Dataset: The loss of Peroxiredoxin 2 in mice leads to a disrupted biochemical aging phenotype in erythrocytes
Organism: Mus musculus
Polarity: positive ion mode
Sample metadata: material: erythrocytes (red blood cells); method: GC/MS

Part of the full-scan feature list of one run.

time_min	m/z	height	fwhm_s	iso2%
11.54	203.6	8.8e4	1	-
11.54	188.9	6.6e4	2	-
11.54	204.2	2.7e5	1	-
11.54	146.0	8.5e4	3	-
11.54	143.2	7.9e4	1	-
11.54	131.1	7.3e4	2	-
11.54	129.1	1.3e5	1	-
11.55	299.2	2.1e5	1	-
11.55	215.3	1.4e5	1	-
11.55	300.2	9.1e4	2	-
11.56	315.2	2.1e5	1	-
11.56	298.7	1.1e5	2	-
11.56	93.1	7.3e4	2	-
11.56	230.0	6.8e4	2	-
11.57	69.1	1.0e5	1	-
11.57	188.5	8.2e4	2	-
11.57	221.2	3.2e5	1	10
11.57	319.3	2.3e5	1	-
11.57	72.1	1.8e5	2	-
11.57	146.4	1.7e5	1	-
11.57	208.1	1.4e5	4	-
11.57	307.2	1.3e5	1	-
11.57	145.3	9.9e4	2	-
11.57	102.7	7.8e4	2	-
11.58	203.4	2.6e5	1	-
11.58	129.1	1.8e5	1	-
11.58	188.1	1.1e5	2	-
11.58	333.2	9.3e4	2	-
11.58	231.0	6.8e4	1	-
11.59	193.3	8.4e4	3	-
11.60	146.5	1.4e5	1	-
11.61	117.2	7.0e4	2	-
11.62	119.2	1.2e5	1	-
11.62	244.9	7.0e4	1	-
11.62	105.1	3.2e5	1	-
11.62	71.0	2.9e5	1	-
11.62	104.2	2.6e5	1	-
11.62	116.9	2.6e5	1	-
11.62	78.0	2.2e5	1	-
11.62	79.1	2.0e5	1	-
11.62	77.1	2.0e5	2	-
11.62	69.1	1.9e5	2	-
11.62	65.2	1.7e5	1	-
11.62	56.2	1.6e5	2	-
11.62	70.1	1.4e5	2	-
11.62	106.2	1.2e5	1	-
11.62	103.2	1.1e5	2	-
11.62	85.2	1.0e5	1	-
11.62	54.2	9.5e4	2	-
11.62	273.2	9.3e4	2	-
11.62	118.0	8.9e4	1	-
11.62	88.9	8.4e4	1	-
11.62	97.1	6.9e4	1	-
11.62	83.2	6.9e4	1	-
11.62	148.1	1.2e5	2	-
11.62	215.3	1.1e5	2	-
11.62	301.1	1.1e5	1	-
11.62	232.2	7.3e4	1	-
11.62	211.2	6.9e4	1	-
11.62	120.1	6.7e4	2	-
11.62	204.3	6.5e4	1	-
11.63	315.1	3.4e5	2	7
11.63	357.2	2.5e5	1	25
11.63	129.1	1.8e5	1	-
11.63	243.1	1.6e5	1	-
11.63	300.1	1.5e5	1	-
11.63	218.1	1.3e5	2	-
11.63	215.9	7.6e4	2	-
11.64	96.1	9.0e4	3	-
11.68	96.0	9.7e4	3	-
11.68	221.0	6.6e4	2	-
11.69	206.3	1.2e5	2	-
11.70	281.2	9.4e4	3	-
11.71	76.9	8.1e4	2	-
11.72	74.2	8.6e4	1	-
11.73	145.7	8.4e4	2	-
11.74	66.2	6.9e4	3	-
11.75	133.0	7.4e4	3	-
11.76	209.1	9.3e4	2	-
11.76	191.0	9.4e4	2	-
11.77	146.5	1.2e5	2	-
11.77	206.5	1.5e5	3	-
11.78	281.1	1.1e5	2	-
11.78	146.2	7.8e4	1	-
11.78	100.2	6.7e4	1	-
11.79	85.0	8.2e4	1	-
11.79	305.3	1.6e5	1	-
11.79	93.0	8.1e4	2	-
11.82	55.1	6.7e4	2	-
11.82	327.4	1.7e5	2	10
11.83	72.2	6.9e4	3	-
11.85	74.1	8.5e4	5	-
11.87	298.3	8.3e4	1	-
11.87	146.8	1.6e5	2	-
11.88	209.1	7.5e4	6	-
11.88	96.1	7.3e4	2	-
11.90	77.1	1.2e5	6	-
11.91	206.6	2.1e5	2	-
11.91	204.3	7.1e4	1	-
11.92	281.2	1.1e5	1	-
11.92	297.3	2.1e5	2	-
11.92	225.2	7.4e4	1	-
11.92	217.2	7.4e4	2	-
11.92	296.4	6.8e4	2	-
11.93	211.1	2.9e5	1	-
11.93	298.3	2.0e5	1	-
11.93	315.2	1.5e5	1	15
11.93	387.3	1.1e5	1	-
11.93	369.1	1.0e5	1	-
11.93	74.0	8.2e4	3	-
11.93	227.2	7.5e4	1	-
11.93	298.7	1.8e5	2	-
11.93	131.2	7.0e4	2	-
11.95	57.2	7.5e4	1	-
11.95	129.2	6.7e4	2	-
11.96	56.1	6.5e4	2	-
12.01	271.2	6.5e4	1	-
12.01	133.1	1.3e5	1	-
12.01	204.2	1.0e5	1	-
12.01	228.2	1.0e5	1	-
12.01	225.0	1.0e5	2	-
12.01	229.1	1.0e5	1	-
12.01	270.3	9.1e4	1	-
12.01	242.2	8.6e4	1	-
12.01	229.9	7.2e4	1	-
12.01	305.4	6.9e4	1	-
12.01	315.2	3.3e5	1	28
12.01	342.2	3.0e5	2	16
12.01	243.2	3.0e5	1	11
12.01	191.2	2.7e5	1	28
12.01	217.2	1.4e5	1	-
12.01	129.0	1.2e5	1	-
12.01	298.3	9.7e4	1	-
12.01	206.2	9.0e4	3	-
12.01	190.3	8.9e4	1	-
12.01	369.1	8.9e4	1	-
12.01	318.2	8.8e4	1	-
12.01	205.0	7.6e4	2	-
12.01	267.0	6.9e4	2	-
12.01	345.3	6.5e4	1	-
12.02	342.0	1.7e5	2	-
12.02	210.2	9.8e4	2	-
12.02	239.2	6.7e4	1	-
12.03	209.1	8.7e4	8	-
12.03	205.7	8.1e4	2	-
12.04	81.2	1.7e5	1	-
12.04	93.1	1.1e5	1	-
12.04	54.1	1.1e5	1	-
12.04	337.1	6.5e4	2	-
12.06	80.5	9.6e4	2	-
12.06	202.2	8.6e4	1	-
12.06	82.1	2.3e5	1	-
12.06	67.1	2.3e5	2	-
12.06	145.2	2.0e5	1	-
12.06	95.2	2.0e5	1	-
12.06	96.1	1.7e5	1	-
12.06	83.2	1.4e5	1	-
12.06	132.0	1.3e5	1	-
12.06	68.1	1.2e5	1	-
12.06	222.3	1.2e5	1	-
12.06	131.1	1.2e5	2	-
12.06	97.0	1.1e5	1	-
12.06	123.1	9.0e4	1	-
12.06	57.1	7.6e4	2	-
12.06	221.4	7.5e4	2	-
12.06	109.2	7.2e4	1	-
12.06	69.2	2.0e5	1	-
12.06	116.2	1.6e5	1	-
12.06	130.2	1.5e5	1	-
12.06	97.9	1.4e5	2	-
12.06	56.1	1.3e5	1	-
12.06	79.1	1.2e5	1	-
12.06	84.2	8.2e4	1	-
12.06	66.2	8.2e4	2	-
12.06	110.0	7.3e4	1	-
12.07	129.3	2.4e5	1	-
12.07	128.5	1.3e5	1	-
12.09	110.3	6.9e4	1	-
12.09	217.2	8.2e4	2	-
12.09	146.1	6.8e4	1	-
12.12	282.2	7.0e4	4	-
12.14	206.5	8.9e4	2	-
12.14	204.2	7.9e4	2	-
12.15	311.3	6.5e4	1	-
12.15	133.2	1.9e5	2	-
12.15	71.2	1.7e5	2	-
12.15	56.1	1.7e5	1	-
12.15	201.2	1.4e5	1	-
12.15	313.5	1.2e5	1	-
12.15	97.0	1.2e5	2	-
12.15	79.2	1.2e5	1	-
12.15	95.1	1.1e5	1	-
12.15	297.3	1.0e5	2	-
12.15	114.8	9.6e4	1	-
12.15	59.1	9.5e4	1	-
12.15	185.3	8.6e4	1	-
12.15	315.3	8.0e4	1	-
12.15	159.2	7.8e4	1	-
12.15	128.0	7.2e4	1	-
12.15	186.6	7.0e4	1	-
12.15	93.1	6.6e4	3	-
12.15	271.3	6.5e4	1	-
12.15	116.2	3.1e5	1	-
12.15	57.1	3.0e5	1	-
12.15	69.1	2.8e5	1	-
12.15	83.1	1.6e5	1	-
12.15	81.2	1.3e5	1	-
12.15	67.1	1.2e5	1	-
12.15	143.1	8.5e4	2	-
12.15	70.1	8.4e4	1	-
12.15	144.0	7.4e4	1	-
12.15	193.0	7.2e4	2	-
12.15	85.2	6.8e4	1	-
12.16	280.9	9.9e4	3	-
12.16	217.2	9.2e4	5	-
12.18	91.1	7.1e4	2	-
12.18	281.2	1.3e5	3	-
12.19	72.3	8.6e4	1	-
12.19	144.2	9.2e4	1	-
12.21	95.8	7.7e4	2	-
12.24	206.5	1.2e5	3	-
12.25	72.2	9.6e4	4	-
12.25	206.1	6.7e4	3	-
12.25	74.5	1.4e5	2	-
12.30	117.1	6.6e4	5	-
12.31	206.5	2.0e5	1	-
12.32	204.4	8.1e4	2	-
12.33	221.3	7.2e4	1	-
12.35	191.1	9.5e4	5	-
12.35	72.3	1.1e5	1	-
12.35	193.1	6.7e4	2	-
12.35	204.3	2.1e5	1	-
12.35	103.0	8.1e4	1	-
12.35	205.3	6.6e4	4	-
12.37	328.3	1.4e5	1	-
12.37	208.1	1.4e5	4	-
12.37	146.5	7.4e4	3	-
12.38	207.5	1.9e5	2	-
12.40	117.1	1.3e5	1	-
12.41	105.1	3.0e5	1	-
12.41	299.0	1.6e5	1	-
12.41	56.1	1.5e5	1	-
12.41	132.4	1.3e5	1	-
12.41	89.4	1.3e5	1	-
12.41	85.1	1.2e5	1	-
12.41	134.1	1.1e5	1	-
12.41	54.2	9.0e4	1	-
12.41	70.1	9.0e4	1	-
12.41	97.2	8.0e4	1	-
12.41	96.0	7.5e4	4	-
12.41	71.1	3.1e5	1	-
12.41	104.2	2.2e5	1	-
12.41	78.1	1.8e5	1	-
12.41	77.1	1.7e5	1	-
12.41	65.1	1.4e5	1	-
12.41	79.1	1.3e5	1	-
12.41	69.1	1.1e5	2	-
12.41	300.2	7.9e4	1	-
12.43	299.2	1.5e5	3	-
12.44	281.2	1.6e5	6	-
12.45	191.0	1.0e5	2	-
12.47	97.1	7.5e4	1	-
12.47	282.1	7.4e4	3	-
12.48	149.2	8.6e4	3	-
12.49	146.4	8.6e4	2	-
12.50	129.1	7.5e4	4	-
12.50	72.5	1.8e5	1	-
12.50	203.4	8.0e4	2	-
12.50	193.2	6.9e4	4	-
12.51	204.2	1.6e5	2	-
12.51	217.2	1.4e5	2	-
12.51	205.3	9.9e4	3	-
12.51	116.8	6.5e4	3	-
12.52	57.2	6.6e4	2	-
12.55	280.9	1.4e5	2	-
12.56	191.1	1.4e5	2	-
12.57	217.2	7.7e4	2	-
12.57	204.2	3.2e5	1	-
12.57	208.1	1.6e5	4	-
12.57	57.1	1.1e5	1	-
12.57	299.2	2.7e5	1	-
12.57	387.3	1.4e5	1	-
12.57	146.4	1.3e5	2	-
12.57	54.1	8.8e4	1	-
12.57	97.3	7.5e4	1	-
12.58	281.1	2.2e5	2	-
12.58	205.2	9.0e4	2	-
12.58	129.7	8.6e4	2	-
12.59	77.0	2.3e5	2	-
12.59	119.1	2.0e5	1	-
12.59	72.2	1.7e5	4	-
12.59	129.0	1.7e5	2	-
12.59	78.1	1.2e5	2	-
12.59	66.1	7.5e4	2	-
12.59	71.1	6.7e4	3	-
12.59	67.1	2.9e5	1	-
12.59	93.1	2.9e5	1	-
12.59	91.1	2.8e5	1	-
12.59	55.2	2.3e5	2	-
12.59	133.1	2.0e5	2	-
12.59	131.1	1.8e5	2	-
12.59	81.2	1.5e5	1	-
12.59	105.1	1.5e5	2	-
12.59	106.1	1.5e5	2	-
12.59	92.2	1.4e5	1	-
12.59	94.2	1.2e5	2	-
12.59	69.2	1.2e5	2	-
12.59	107.0	1.1e5	1	-
12.59	150.2	9.9e4	1	-
12.59	96.1	9.7e4	2	-
12.59	149.1	8.5e4	1	-
12.59	145.3	8.2e4	1	-
12.59	68.2	8.1e4	1	-
12.59	116.1	7.0e4	2	-
12.59	157.2	6.9e4	2	-
12.59	59.2	6.7e4	2	-
12.59	190.1	6.5e4	1	-
12.59	148.2	1.5e5	2	-
12.59	95.1	1.2e5	2	-
12.59	116.4	9.1e4	3	-
12.59	120.1	8.6e4	1	-
12.59	121.1	6.7e4	3	-
12.60	132.1	9.1e4	2	-
12.61	72.6	2.5e5	1	-
12.62	259.2	1.7e5	1	-
12.62	76.0	6.6e4	3	-
12.63	191.1	1.6e5	3	-
12.64	205.5	7.9e4	5	-
12.65	146.6	1.3e5	4	-
12.65	57.0	9.1e4	2	-
12.65	129.0	7.7e4	2	-
12.65	67.1	6.7e4	2	-
12.65	56.1	6.7e4	2	-
12.66	72.1	8.2e4	2	-
12.67	77.2	9.7e4	1	-
12.68	131.1	7.5e4	3	-
12.69	211.0	6.9e4	1	-
12.69	209.2	1.0e5	2	-
12.70	72.6	2.6e5	1	-
12.71	217.3	7.3e4	2	-
12.71	299.1	2.3e5	2	-
12.71	280.8	6.7e4	2	-
12.71	77.0	1.1e5	5	-
12.71	318.2	8.6e4	2	-
12.72	146.2	9.4e4	4	-
12.72	206.4	1.3e5	2	-
12.73	341.1	7.2e4	4	-
12.73	95.1	7.0e4	3	-
12.76	94.8	6.8e4	2	-
12.77	300.2	7.2e4	3	-
12.79	96.1	1.1e5	1	-
12.80	131.1	7.4e4	6	-
12.81	117.1	9.8e4	1	-
12.81	72.2	1.1e5	2	-
12.82	301.1	6.7e4	1	-
12.82	193.3	6.8e4	1	-
12.83	96.1	8.9e4	2	-
12.84	71.7	7.0e4	3	-
12.85	245.1	2.9e5	1	10
12.85	217.2	1.0e5	2	-
12.85	205.2	9.2e4	3	-
12.85	300.1	6.5e4	3	-
12.87	146.7	1.8e5	2	-
12.87	174.1	1.5e5	1	-
12.88	221.2	8.7e4	2	-
12.90	190.8	6.7e4	2	-
12.90	280.8	8.2e4	2	-
12.90	132.2	7.1e4	1	-
12.90	55.1	7.1e4	3	-
12.93	282.3	7.7e4	2	-
12.93	206.3	1.7e5	3	-
12.94	72.3	1.3e5	1	-
12.96	146.2	1.0e5	3	-
12.96	85.2	9.4e4	1	-
12.97	204.2	2.5e5	1	-
12.97	205.4	1.1e5	2	-
12.97	300.1	6.5e4	2	-
12.97	203.3	7.3e4	2	-
12.99	281.0	1.4e5	3	-
12.99	217.2	7.2e4	1	-
13.00	72.5	2.6e5	2	-
13.01	129.1	7.2e4	1	-
13.02	299.2	1.7e5	2	-
13.02	156.1	9.2e4	1	-
13.02	282.2	8.8e4	7	-
13.03	283.1	7.8e4	5	-
13.05	298.4	6.5e4	1	-
13.05	341.1	9.5e4	5	-
13.05	355.3	7.9e4	3	-
13.06	89.8	1.3e5	2	-
13.06	105.1	3.0e5	1	-
13.06	85.1	1.8e5	1	-
13.06	104.3	1.8e5	1	-
13.06	56.1	1.6e5	1	-
13.06	119.2	1.4e5	1	-
13.06	134.1	1.3e5	1	-
13.06	65.1	1.2e5	1	-
13.06	79.1	1.0e5	1	-
13.06	70.0	1.0e5	1	-
13.06	77.0	9.4e4	2	-
